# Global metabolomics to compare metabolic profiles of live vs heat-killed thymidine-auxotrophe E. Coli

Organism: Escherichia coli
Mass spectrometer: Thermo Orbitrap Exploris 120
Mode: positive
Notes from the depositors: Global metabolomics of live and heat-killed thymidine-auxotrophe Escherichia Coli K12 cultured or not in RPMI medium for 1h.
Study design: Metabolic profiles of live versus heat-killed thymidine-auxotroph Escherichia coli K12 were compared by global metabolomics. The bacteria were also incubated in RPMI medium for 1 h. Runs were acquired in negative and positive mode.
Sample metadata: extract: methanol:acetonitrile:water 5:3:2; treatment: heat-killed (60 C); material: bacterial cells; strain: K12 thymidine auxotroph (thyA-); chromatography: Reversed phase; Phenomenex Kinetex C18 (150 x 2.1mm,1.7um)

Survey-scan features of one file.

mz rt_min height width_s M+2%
318.887 1.86 7.9e4 5 -
328.915 1.86 6.7e4 6 -
196.017 1.86 6.7e4 5 -
170.488 1.86 3.9e4 6 -
114.074 1.86 6.6e5 7 -
246.243 1.86 3.3e5 2 -
239.162 1.86 2.2e5 3 -
291.120 1.86 1.3e5 2 -
291.195 1.86 1.1e5 2 -
187.133 1.86 8.8e4 3 -
139.963 1.86 5.4e4 5 -
269.139 1.86 5.3e4 4 -
339.141 1.86 5.0e4 2 -
386.874 1.86 4.9e4 3 -
133.530 1.86 4.4e4 10 -
199.169 1.87 4.7e5 2 -
345.227 1.87 3.5e5 3 -
158.986 1.87 1.5e5 9 -
141.983 1.87 1.1e5 11 -
309.206 1.87 9.2e4 4 -
297.055 1.87 7.0e4 1 -
289.105 1.87 5.4e4 3 -
261.465 1.87 4.6e4 10 -
131.035 1.87 4.4e4 8 -
142.123 1.87 4.2e4 2 -
151.112 1.87 3.7e4 2 -
355.876 1.87 3.6e4 6 -
142.961 1.87 3.6e4 4 -
251.125 1.87 3.4e4 4 -
109.023 1.87 8.2e5 11 -
302.256 1.87 1.2e5 6 -
166.991 1.87 6.1e4 6 -
252.973 1.87 5.3e4 7 -
182.496 1.87 4.8e4 5 -
91.028 1.87 4.6e4 3 -
92.504 1.87 4.6e4 3 -
299.053 1.87 3.9e4 1 -
227.164 1.87 3.7e4 6 -
372.717 1.87 3.7e4 1 -
293.136 1.87 3.5e4 3 -
313.929 1.87 3.4e4 7 -
172.956 1.88 5.5e5 8 -
90.507 1.88 5.5e5 13 -
174.953 1.88 1.7e5 8 -
180.990 1.88 1.2e5 8 -
309.227 1.88 9.7e4 2 -
287.889 1.88 9.0e4 6 -
245.115 1.88 8.1e4 2 -
239.166 1.88 5.7e4 4 -
127.112 1.88 7.5e5 2 -
156.991 1.88 3.3e5 11 -
145.122 1.88 2.6e5 2 -
331.209 1.88 9.4e4 2 -
107.071 1.88 7.5e4 2 -
209.013 1.88 6.3e4 12 -
308.858 1.88 5.2e4 5 -
128.107 1.88 5.2e4 5 -
285.066 1.88 4.9e4 2 -
222.606 1.88 4.6e4 2 -
170.961 1.88 4.5e4 4 -
161.970 1.88 3.8e4 3 -
224.012 1.88 3.5e4 8 -
185.115 1.88 8.3e5 2 -
163.133 1.88 4.5e5 2 -
330.106 1.88 1.1e5 2 -
213.983 1.88 6.6e4 8 -
331.248 1.88 6.3e4 3 -
364.181 1.88 5.3e4 1 -
176.952 1.88 4.8e4 7 -
125.530 1.88 4.2e4 4 -
202.016 1.88 3.4e4 2 -
184.986 1.89 5.8e5 11 -
113.017 1.89 3.4e5 12 -
139.988 1.89 2.8e5 13 -
119.014 1.89 2.5e5 13 -
174.957 1.89 1.3e5 10 -
207.159 1.89 1.1e5 2 -
313.237 1.89 7.6e4 3 -
205.017 1.89 6.7e4 8 -
165.991 1.89 5.5e4 7 -
403.176 1.89 5.0e4 2 -
302.758 1.89 4.6e4 5 -
226.012 1.89 4.1e4 9 -
243.195 1.89 3.9e4 5 -
209.946 1.89 3.7e4 9 -
205.122 1.89 3.6e4 2 -
130.533 1.89 3.8e5 11 -
229.141 1.89 7.2e4 2 -
230.175 1.89 4.3e4 2 -
181.159 1.89 3.7e4 7 -
367.209 1.90 4.1e5 2 -
327.217 1.90 3.6e5 2 -
349.258 1.90 1.6e5 3 -
303.058 1.90 1.6e5 10 -
114.017 1.90 9.5e4 9 -
425.157 1.90 7.4e4 2 -
390.285 1.90 5.7e4 2 -
251.162 1.90 5.5e4 2 -
108.023 1.90 5.1e4 10 -
223.130 1.90 4.7e4 5 -
